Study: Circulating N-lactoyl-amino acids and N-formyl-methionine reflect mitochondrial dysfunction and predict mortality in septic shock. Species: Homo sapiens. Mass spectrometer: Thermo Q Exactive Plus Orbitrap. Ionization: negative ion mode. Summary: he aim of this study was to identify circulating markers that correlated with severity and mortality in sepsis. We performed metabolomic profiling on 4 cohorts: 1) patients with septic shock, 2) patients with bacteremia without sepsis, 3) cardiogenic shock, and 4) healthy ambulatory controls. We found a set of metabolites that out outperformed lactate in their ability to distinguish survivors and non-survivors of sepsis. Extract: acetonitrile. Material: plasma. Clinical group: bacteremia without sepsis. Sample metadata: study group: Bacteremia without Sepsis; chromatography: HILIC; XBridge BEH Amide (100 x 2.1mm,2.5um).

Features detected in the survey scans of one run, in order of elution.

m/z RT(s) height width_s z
75.009 320 1.1e6 7 -
101.061 320 1.1e6 19 -
279.053 320 4.0e5 4 -
293.114 320 3.9e5 5 -
563.015 320 3.4e5 4 -
351.110 320 2.4e5 6 -
193.035 320 1.9e5 11 -
126.905 320 9.2e4 8 -
155.046 322 9.7e5 6 -
372.130 322 3.5e5 5 -
160.062 322 1.5e5 6 -
283.264 322 9.0e4 16 -
92.026 322 8.7e4 14 -
74.024 323 8.8e5 5 -
88.041 323 5.8e5 6 -
329.109 323 4.9e5 4 -
264.998 323 4.4e5 8 -
204.977 323 2.2e5 6 -
236.861 323 1.7e5 5 -
359.098 323 1.6e5 5 -
137.024 323 7.4e4 7 -
141.067 324 8.1e5 5 -
313.114 324 9.9e4 6 -
256.236 324 4.5e4 9 -
337.054 325 9.2e5 6 -
343.074 325 5.5e5 6 -
200.033 325 4.7e5 6 -
233.007 325 4.5e5 7 -
146.082 325 2.8e5 6 -
253.093 325 2.4e5 7 -
238.093 325 2.3e5 8 -
217.012 325 2.3e5 6 -
435.031 325 2.0e5 7 -
247.022 325 1.9e5 7 -
283.053 325 1.2e5 5 -
325.114 325 1.1e5 14 -
183.060 325 9.5e4 5 -
100.041 325 9.2e4 20 -
392.937 325 7.6e4 14 -
211.072 325 5.6e4 7 -
156.981 326 6.2e5 14 -
187.001 326 4.7e5 9 -
277.033 326 3.2e5 8 -
168.991 326 1.8e5 7 -
244.113 326 1.3e5 6 -
214.049 326 1.3e5 12 -
134.944 326 1.2e5 13 -
267.090 326 1.1e5 14 -
102.064 326 4.9e4 8 -
212.957 327 1.1e6 15 -
191.056 327 8.3e5 5 -
238.994 327 5.1e5 9 -
190.011 327 3.2e5 8 -
118.051 327 2.3e5 3 -
289.033 327 2.1e5 5 -
240.952 327 1.7e5 10 -
171.006 327 1.4e5 13 -
258.964 327 1.0e5 6 -
215.015 327 7.1e4 6 -
438.904 327 6.7e4 6 -
263.017 327 5.5e4 6 -
328.900 327 5.2e4 7 -
392.880 329 1.1e6 15 1
686.811 329 1.0e6 7 1
335.930 329 1.0e6 9 -
452.902 329 8.5e5 10 -
588.834 329 7.6e5 9 1
336.971 329 7.2e5 8 1
744.853 329 7.1e5 7 -
784.788 329 6.3e5 6 1
490.857 329 6.2e5 13 1
356.940 329 5.9e5 7 -
97.977 329 5.2e5 12 -
550.878 329 5.0e5 10 1
454.919 329 5.0e5 7 -
434.948 329 4.6e5 8 -
338.929 329 4.4e5 8 -
132.946 329 4.4e5 13 -
354.925 329 4.2e5 12 -
604.865 329 3.9e5 7 -
433.906 329 3.8e5 7 -
256.947 329 3.8e5 14 -
552.896 329 2.9e5 7 -
237.953 329 2.9e5 12 -
882.764 329 2.4e5 7 -
532.925 329 2.4e5 6 -
436.906 329 2.2e5 8 -
337.928 329 2.2e5 9 -
143.970 329 2.2e5 12 -
214.955 329 2.0e5 14 -
454.900 329 2.0e5 12 -
884.761 329 1.9e5 5 -
844.828 329 1.6e5 7 -
842.829 329 1.5e5 7 -
293.919 329 1.4e5 13 -
230.043 329 1.4e5 8 -
650.875 329 1.3e5 6 -
436.946 329 1.1e5 7 -
742.776 329 8.1e4 7 -
489.873 329 7.6e4 5 -
